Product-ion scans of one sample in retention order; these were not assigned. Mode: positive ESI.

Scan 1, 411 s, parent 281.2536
top (60-100%)	81.0744,95.0892
high (25-60%)	83.0902,93.0743,109.1044,119.0890,121.1046,133.1039,135.1199,147.1193

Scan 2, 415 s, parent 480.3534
top (60-100%)	104.1103,184.0749
high (25-60%)	125.0034,165.0937,181.0294,240.1010
mid (5-25%)	86.1004,149.0974,185.0760,356.1487

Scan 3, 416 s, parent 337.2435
top (60-100%)	123.0475
mid (5-25%)	124.0501,137.0633,277.2155,305.2130,319.1981
low (0-5%)	149.0616,151.0774,163.0786

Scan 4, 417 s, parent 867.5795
top (60-100%)	131.0737,795.5438
high (25-60%)	796.5469

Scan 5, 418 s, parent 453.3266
top (60-100%)	115.0391
mid (5-25%)	95.0909,116.0443,123.0481,131.0048,137.0638,149.1360,177.0942,198.1291,361.2722

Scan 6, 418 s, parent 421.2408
top (60-100%)	146.9855,321.1469
high (25-60%)	221.0587,351.1873,419.1864
mid (5-25%)	105.0745,149.0992,322.1458,337.2025,355.2169

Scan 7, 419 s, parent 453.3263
top (60-100%)	115.0402
mid (5-25%)	93.0762,95.0905,107.0872,109.1052,121.1053,135.1213,137.0636,201.1671,361.2745

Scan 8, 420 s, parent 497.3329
top (60-100%)	184.0760,495.3094
mid (5-25%)	131.0735,151.1161,161.1328,185.0790,191.1073,477.2929,479.3143

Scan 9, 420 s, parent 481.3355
top (60-100%)	481.3293
mid (5-25%)	165.0931,184.0754,187.0397,317.2466
low (0-5%)	104.1108,181.0305,240.1011,318.2507,479.3028

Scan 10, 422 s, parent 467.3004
top (60-100%)	149.0999,189.1291,465.2936
high (25-60%)	133.1040,159.1192,223.1078,438.2863
mid (5-25%)	320.2031

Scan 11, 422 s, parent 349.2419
top (60-100%)	123.0475,247.0836
high (25-60%)	151.0432

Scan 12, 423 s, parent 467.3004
top (60-100%)	465.2977
high (25-60%)	149.0977,189.1315
mid (5-25%)	95.0906,147.1207,191.1149,203.1473,292.3065,411.3707,438.2884

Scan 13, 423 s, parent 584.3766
top (60-100%)	131.0737,548.3547,548.8545
mid (5-25%)	103.0796,117.0957,201.0975,230.1193,259.1390,385.2213,549.3610

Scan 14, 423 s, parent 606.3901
top (60-100%)	131.0735,570.3671,570.8725
high (25-60%)	571.3718
mid (5-25%)	103.0782,117.0952,142.9423,230.1211,259.1416,603.4012

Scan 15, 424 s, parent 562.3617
top (60-100%)	526.3415,526.8434
high (25-60%)	131.0723
mid (5-25%)	103.0792,230.1193,259.1410,327.1804,527.3460,527.8447,559.3488

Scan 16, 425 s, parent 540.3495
top (60-100%)	504.3285
high (25-60%)	131.0731,504.8302,505.3307
mid (5-25%)	89.0653,103.0794,132.1055,201.0984,230.1207,259.1387

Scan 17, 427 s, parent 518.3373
top (60-100%)	482.3145,482.8181
high (25-60%)	131.0724,515.3681
mid (5-25%)	103.0798,117.0950,184.0762,201.1002,515.3286,516.3709

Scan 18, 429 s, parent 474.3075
top (60-100%)	474.3017
high (25-60%)	438.2896
mid (5-25%)	131.0741,201.0997,438.7913
low (0-5%)	165.0911,181.0844,194.1113,230.1196,439.2921

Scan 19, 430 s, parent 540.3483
top (60-100%)	540.3402
low (0-5%)	117.0938,131.0732,303.1408,361.1845,419.2252,477.2688,504.3303,504.8346,511.3401

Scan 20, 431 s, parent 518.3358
top (60-100%)	117.0947,175.1330,184.0773,375.2024,433.2451,482.3165,482.8188,489.3182,515.3376,516.3698

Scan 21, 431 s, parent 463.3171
top (60-100%)	151.0784
mid (5-25%)	103.0780,131.0739,149.0998,191.1089,403.2298,433.2658,461.2749
low (0-5%)	132.0766,385.2230

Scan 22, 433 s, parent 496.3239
top (60-100%)	460.3055
high (25-60%)	87.0482,124.0424,131.0729,184.0730,389.2145,467.3111,467.8106,493.2940,494.3453

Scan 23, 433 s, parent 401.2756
top (60-100%)	151.0784
high (25-60%)	191.1097
mid (5-25%)	107.0863,123.0837,135.1199,152.0817,177.0948,205.1228
low (0-5%)	133.1047,189.0911

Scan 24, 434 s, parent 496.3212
top (60-100%)	467.3104,467.8133,494.3555
high (25-60%)	155.0125,165.0906,175.1279,184.0753,203.0992,389.2169,493.2979

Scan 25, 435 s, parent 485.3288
top (60-100%)	149.0984,389.2177,447.2554,482.3307,483.3132,483.3401
high (25-60%)	81.0731,117.0969,147.1196,151.0775

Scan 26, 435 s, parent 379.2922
top (60-100%)	123.0472
mid (5-25%)	124.0515,333.2793,353.2035,361.2744
low (0-5%)	93.0755,137.0651,149.0607,334.2858,377.2595

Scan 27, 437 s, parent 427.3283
top (60-100%)	151.0787
mid (5-25%)	152.0819,175.1147,191.1096,205.1250,339.2209,357.2315
low (0-5%)	135.1205,149.0999,321.2119

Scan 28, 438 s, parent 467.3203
top (60-100%)	467.3140
mid (5-25%)	317.2458
low (0-5%)	133.1032,149.1006,151.0781,152.0837,155.0127,318.2511,464.3101,465.2963

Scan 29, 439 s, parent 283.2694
top (60-100%)	83.0895,93.0739,97.0679,97.1054,107.0890,121.1044,135.1199,149.1362
high (25-60%)	81.0746,95.0902

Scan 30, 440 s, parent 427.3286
top (60-100%)	151.0782
mid (5-25%)	123.1191,135.1198,152.0816,165.0953,177.0929,191.1088,205.1245,339.2202,357.2293

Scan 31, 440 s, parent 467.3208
top (60-100%)	317.2465
high (25-60%)	465.2967
mid (5-25%)	106.0687,123.0482,149.0962,151.0786,152.0824,194.1336,318.2454,465.2287

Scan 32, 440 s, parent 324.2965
top (60-100%)	81.0742,95.0896,306.2799
high (25-60%)	67.0597,93.0735,109.1048,307.2672
mid (5-25%)	107.0894,121.1044,133.1041

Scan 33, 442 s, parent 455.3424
top (60-100%)	115.0406
mid (5-25%)	81.0729,133.1047,149.0972,149.1357,173.1324,175.1522,199.1419,242.1469,363.2870

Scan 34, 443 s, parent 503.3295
top (60-100%)	467.3107
high (25-60%)	467.8116
mid (5-25%)	131.0746,175.1348,201.0977,468.3157,468.8203,500.3814,501.3493
low (0-5%)	230.1198

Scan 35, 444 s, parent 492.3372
top (60-100%)	131.0729
mid (5-25%)	99.0845,103.0814,117.0898,133.1044,155.0138,175.1339,327.1785,403.2353,461.2769

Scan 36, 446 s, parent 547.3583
top (60-100%)	117.0946,184.0752,375.2009,433.2441
high (25-60%)	103.0427,317.1626,491.2829,518.3433,518.8403,523.3251

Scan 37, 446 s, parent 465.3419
top (60-100%)	149.0979,151.0775,165.0917,381.2803,463.2973
high (25-60%)	147.1216,149.1371,163.1494,257.2320,317.2526

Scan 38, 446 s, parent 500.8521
top (60-100%)	467.3108
high (25-60%)	467.8092
mid (5-25%)	103.0783,117.0942,131.0742,181.0827,230.1186,468.3081,498.3291,498.3619

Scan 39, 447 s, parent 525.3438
top (60-100%)	184.0758
mid (5-25%)	104.1107,117.0936,125.0047,341.3073,389.2168,447.2567,496.3301,496.8323,505.3003

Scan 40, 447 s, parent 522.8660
top (60-100%)	184.0760
mid (5-25%)	104.1102,117.0945,175.1361,331.1734,341.3071,389.2156,447.2579,496.3361,506.3594

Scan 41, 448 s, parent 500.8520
top (60-100%)	467.3118
high (25-60%)	467.8148,499.3376
mid (5-25%)	103.0794,117.0952,131.0744,175.1342,461.2641,468.3088,498.3627

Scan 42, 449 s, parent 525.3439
top (60-100%)	184.0759
high (25-60%)	104.1112
mid (5-25%)	117.0940,175.1342,233.1756,313.1989,341.3033,389.2159,496.3330,496.8323

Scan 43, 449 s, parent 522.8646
top (60-100%)	184.0760
mid (5-25%)	104.1109,117.0572,117.0953,175.1359,389.2187,447.2575,496.3323,496.8332,505.2998

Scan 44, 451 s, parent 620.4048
top (60-100%)	131.0735,584.3831,584.8871
high (25-60%)	585.3831
mid (5-25%)	103.0786,117.0975,132.0740,189.1168,327.1793,617.4268

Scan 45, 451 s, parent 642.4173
top (60-100%)	131.0731,165.0936,469.3672,606.3965,606.8989
mid (5-25%)	103.0791,117.0918,133.0872,166.0972,607.3997

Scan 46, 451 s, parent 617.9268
top (60-100%)	131.0739,584.3851,584.8832
mid (5-25%)	103.0793,117.0948,189.1131,540.0031,585.3917,614.8910,616.3727

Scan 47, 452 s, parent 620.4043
top (60-100%)	131.0727,584.3820
high (25-60%)	584.8849
mid (5-25%)	103.0798,117.0945,175.1369,371.2117,477.9876,539.9998,585.3819

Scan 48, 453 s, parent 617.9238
top (60-100%)	117.0941,131.0729,175.1353,584.3797,584.8832
high (25-60%)	103.0422,585.3871,614.4027
mid (5-25%)	233.1792,294.1196

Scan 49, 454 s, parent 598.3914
top (60-100%)	131.0737,562.3698
high (25-60%)	117.0952,175.1363,562.8715
mid (5-25%)	186.1280,419.2271,563.3758,569.3832,593.3477

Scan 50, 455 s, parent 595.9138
top (60-100%)	117.0944,131.0737,562.3692
high (25-60%)	103.0429,175.1367,233.1760,457.3312,562.8754,569.3801,594.3502

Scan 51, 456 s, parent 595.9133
top (60-100%)	117.0955,175.1353
high (25-60%)	233.1756,419.2296,535.3121,562.3737,562.8796,569.3777,569.8799,593.3481

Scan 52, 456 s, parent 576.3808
top (60-100%)	117.0946,175.1351,540.3575
high (25-60%)	99.0844,103.0431,157.1260,375.1990,540.8627,547.3634,547.8676

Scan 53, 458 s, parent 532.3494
top (60-100%)	496.3302
high (25-60%)	496.8332
mid (5-25%)	131.0732,389.2541,497.3336
low (0-5%)	175.1354,201.1013,313.1975,327.1761,497.8342

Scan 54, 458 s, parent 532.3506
top (60-100%)	496.3307
high (25-60%)	131.0738,496.8319
mid (5-25%)	103.0784,117.0955,389.2472,497.3344,497.8313
low (0-5%)	230.1190,505.3333

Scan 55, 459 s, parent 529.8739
top (60-100%)	496.3317
high (25-60%)	496.8311
mid (5-25%)	103.0787,131.0741,175.1331,403.2356,497.3389
low (0-5%)	117.0940,327.1803,447.2934

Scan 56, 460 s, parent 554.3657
top (60-100%)	117.0937,389.2203,525.3537
high (25-60%)	87.0490,117.0582,157.1222,175.1333,313.2743,518.3444,526.3482

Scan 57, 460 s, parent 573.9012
top (60-100%)	117.0950,175.1367
high (25-60%)	103.0432,133.0868,157.1269,233.1745,276.0639,375.1969,433.2417,547.3691

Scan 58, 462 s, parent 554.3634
top (60-100%)	554.3552
low (0-5%)	117.0946,145.0893,175.1346,313.2749,331.1742,389.2184,447.2623,505.3024,525.3516

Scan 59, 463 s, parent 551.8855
top (60-100%)	175.1356,525.3560
high (25-60%)	117.0937,313.2743,389.2157,447.2568,505.3010,525.8536
mid (5-25%)	117.0593,447.2921

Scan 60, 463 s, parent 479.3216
top (60-100%)	479.3148
mid (5-25%)	133.0910,165.0918,327.1906,395.2521
low (0-5%)	89.0638,109.1049,187.0417,203.1806,328.1953

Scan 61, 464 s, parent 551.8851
top (60-100%)	525.3510
high (25-60%)	117.0587,117.0941,131.0724,145.0894,175.1343,389.2173,447.2569,505.3011,525.8525

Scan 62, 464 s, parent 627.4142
top (60-100%)	131.0730,591.3920
high (25-60%)	103.0789,591.8936
mid (5-25%)	99.0844,117.0957,175.1375,385.2202,592.3962,592.8984

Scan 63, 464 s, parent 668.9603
top (60-100%)	117.0948,131.0742,175.1348,635.4166,665.4418
high (25-60%)	103.0779,157.1274,357.2408,635.9282,667.3962

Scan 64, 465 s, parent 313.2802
top (60-100%)	81.0743,95.0890,109.1048
high (25-60%)	83.0900,93.0744,121.1041,133.1042,135.1202,147.1201,149.1354

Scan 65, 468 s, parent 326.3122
top (60-100%)	308.2974,309.2810
high (25-60%)	81.0754,95.0887,97.1060,121.1039,135.1197
mid (5-25%)	83.0902,93.0733,109.1049

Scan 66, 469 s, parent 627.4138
top (60-100%)	117.0944,175.1361
high (25-60%)	103.0422,233.1760,361.1822,419.2261,477.2649,535.3091,593.3505,598.3958

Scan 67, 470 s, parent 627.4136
top (60-100%)	117.0940
high (25-60%)	103.0423,175.1355,361.1847,419.2286,477.2669,535.3086,593.3502,598.4018,598.9012

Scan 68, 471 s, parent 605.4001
top (60-100%)	117.0952,165.0945,175.1346,433.2440
high (25-60%)	103.0433,313.1998,375.1997,549.3260,576.3906,576.8908

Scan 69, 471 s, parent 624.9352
top (60-100%)	622.0294
high (25-60%)	117.0947,175.1357,598.4007
mid (5-25%)	233.1777,419.2253,477.2707,535.3111,621.4185,623.0368

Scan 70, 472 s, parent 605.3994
top (60-100%)	605.3906
low (0-5%)	117.0950,165.0942,175.1369,313.1993,375.1990,433.2433,491.2863,549.3268,576.8882

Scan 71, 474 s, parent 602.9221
top (60-100%)	117.0939,175.1358
high (25-60%)	103.0426,389.2584,491.2796,543.0275,576.3873,576.8781,599.4043,599.9067

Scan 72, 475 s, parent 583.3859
top (60-100%)	117.0945,175.1342,554.3726
high (25-60%)	117.0576,339.2942,389.2133,447.2564,505.2975,554.8736,563.3404

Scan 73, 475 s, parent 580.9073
top (60-100%)	117.0942,175.1354,554.3757,554.8755
high (25-60%)	233.1771,339.2908,389.2166,447.2568,505.3053,563.3400

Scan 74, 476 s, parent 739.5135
top (60-100%)	86.1009,120.0843,263.1409,459.3589,737.4857,737.9899
high (25-60%)	116.0735,233.1681,460.3624
mid (5-25%)	346.2736

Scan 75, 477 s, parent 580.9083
top (60-100%)	117.0946,554.3750,554.8771
high (25-60%)	117.0587,145.0872,175.1355,389.2198,447.2574,505.2978,563.3366

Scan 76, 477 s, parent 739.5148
top (60-100%)	737.4869,737.9889
mid (5-25%)	86.1010,116.0745,117.0941,120.0837,175.1351,263.1405,459.3594,460.3630

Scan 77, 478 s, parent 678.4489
top (60-100%)	117.0953,131.0744,175.1360
high (25-60%)	103.0417,108.0908,115.0799,233.1781,642.4335,642.9320,675.4551

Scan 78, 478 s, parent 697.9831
top (60-100%)	117.0952,175.1356,233.1774,694.4644
high (25-60%)	681.4024,694.9664
mid (5-25%)	108.0890,115.0795,507.2787,623.3669

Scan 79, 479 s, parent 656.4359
top (60-100%)	117.0947
high (25-60%)	103.0431,131.0740,175.1357,233.1763,361.1879,389.2514,593.3489,620.4182,627.4182

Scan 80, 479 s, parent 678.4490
top (60-100%)	117.0941,175.1365
high (25-60%)	157.1258,186.1257,233.1779,389.2508,447.2911,521.2923,579.3392,637.3809

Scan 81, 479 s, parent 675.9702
top (60-100%)	117.0944,175.1368
high (25-60%)	103.0426,115.0789,133.0900,157.1236,233.1764,405.2107,579.3360,672.4443

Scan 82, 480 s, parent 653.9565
top (60-100%)	117.0939
high (25-60%)	175.1353,233.1762,651.3917
mid (5-25%)	99.0839,186.1279,419.2259,477.2675,593.3523,627.4215

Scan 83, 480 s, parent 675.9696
top (60-100%)	117.0940,175.1354
high (25-60%)	103.0428,233.1765,463.2530,579.3315,637.3818,649.4335,672.4477,672.9541

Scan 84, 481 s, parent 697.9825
top (60-100%)	694.4647,694.9647
high (25-60%)	117.0947,175.1351
mid (5-25%)	233.1765,507.2825,565.3226,681.4124,693.9606,695.4767

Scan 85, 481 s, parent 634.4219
top (60-100%)	117.0943,175.1349
high (25-60%)	87.0479,99.0845,103.0437,157.1245,375.1993,433.2416,491.2811,605.4082

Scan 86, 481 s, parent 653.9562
top (60-100%)	117.0945,175.1350
high (25-60%)	103.0425,157.1227,233.1756,361.1851,419.2247,535.3076,593.3499,651.3972

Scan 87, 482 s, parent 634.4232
top (60-100%)	117.0945,175.1356
high (25-60%)	103.0430,233.1778,313.1998,375.2018,433.2411,491.2775,549.3246,605.4080

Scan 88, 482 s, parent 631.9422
top (60-100%)	117.0948,175.1359
high (25-60%)	87.0479,108.0890,157.1242,233.1779,375.1994,433.2412,605.4105,605.9103

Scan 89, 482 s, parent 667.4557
top (60-100%)	117.0940,175.1361,664.4071,665.4979
high (25-60%)	103.0431,463.2489,579.3326,637.3784,664.9098,665.4270

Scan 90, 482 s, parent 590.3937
top (60-100%)	554.3721
high (25-60%)	554.8724,555.3748
mid (5-25%)	117.0951,131.0723,175.1344,389.2556,447.2971,461.2724,555.8796

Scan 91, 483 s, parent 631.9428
top (60-100%)	117.0945,175.1352
high (25-60%)	103.0419,115.0784,375.1970,389.2517,433.2402,491.2850,549.3264,605.4106

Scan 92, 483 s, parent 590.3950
top (60-100%)	554.3734
high (25-60%)	131.0740,554.8734
mid (5-25%)	117.0941,175.1346,555.3760
low (0-5%)	313.2001,331.2077,403.2300,411.3660

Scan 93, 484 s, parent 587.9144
top (60-100%)	554.3726,554.8715
high (25-60%)	131.0728
mid (5-25%)	89.0631,117.0948,175.1332,331.2104,447.2986,505.3342,555.3742

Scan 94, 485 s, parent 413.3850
top (60-100%)	149.0989
high (25-60%)	151.0780,189.1290
mid (5-25%)	150.1016,190.1325,191.1089,203.1441,205.1259
low (0-5%)	175.1144,192.1148

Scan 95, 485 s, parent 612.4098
top (60-100%)	117.0939,583.3909
high (25-60%)	87.0481,175.1340,331.1751,389.2471,447.2505,447.2919,505.2901,583.8985

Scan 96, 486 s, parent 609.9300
top (60-100%)	117.0946,175.1355,505.2928,583.3943
high (25-60%)	389.2122,389.2574,447.2594,583.8903,607.0626,607.3999

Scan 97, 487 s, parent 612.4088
top (60-100%)	117.0940,175.1355,583.3920
high (25-60%)	87.0489,331.1726,389.2139,447.2590,505.2983,563.3384,583.8957

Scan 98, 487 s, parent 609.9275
top (60-100%)	117.0945,447.2545,583.3968,583.8959
high (25-60%)	115.0780,175.1361,233.1709,389.2536,505.2996,563.3378

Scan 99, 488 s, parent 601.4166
top (60-100%)	337.2053
high (25-60%)	447.2558
mid (5-25%)	117.0572,117.0941,175.1365,319.1951,338.2118,389.2183,505.3009,599.4246

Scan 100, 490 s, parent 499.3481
top (60-100%)	497.3616
mid (5-25%)	133.0900,481.3206,482.3389,496.3051

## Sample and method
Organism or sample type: Mus musculus
Mass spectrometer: impact
Method: LC-MS C18 positive ESI, maXis Impact
Infection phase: post
Time: day 17 post-infection
Health: healthy
Extract: 50% methanol
Treatment: uninfected control
Latitude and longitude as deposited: 32.84 N, 117.26 W
Material: feces
Repository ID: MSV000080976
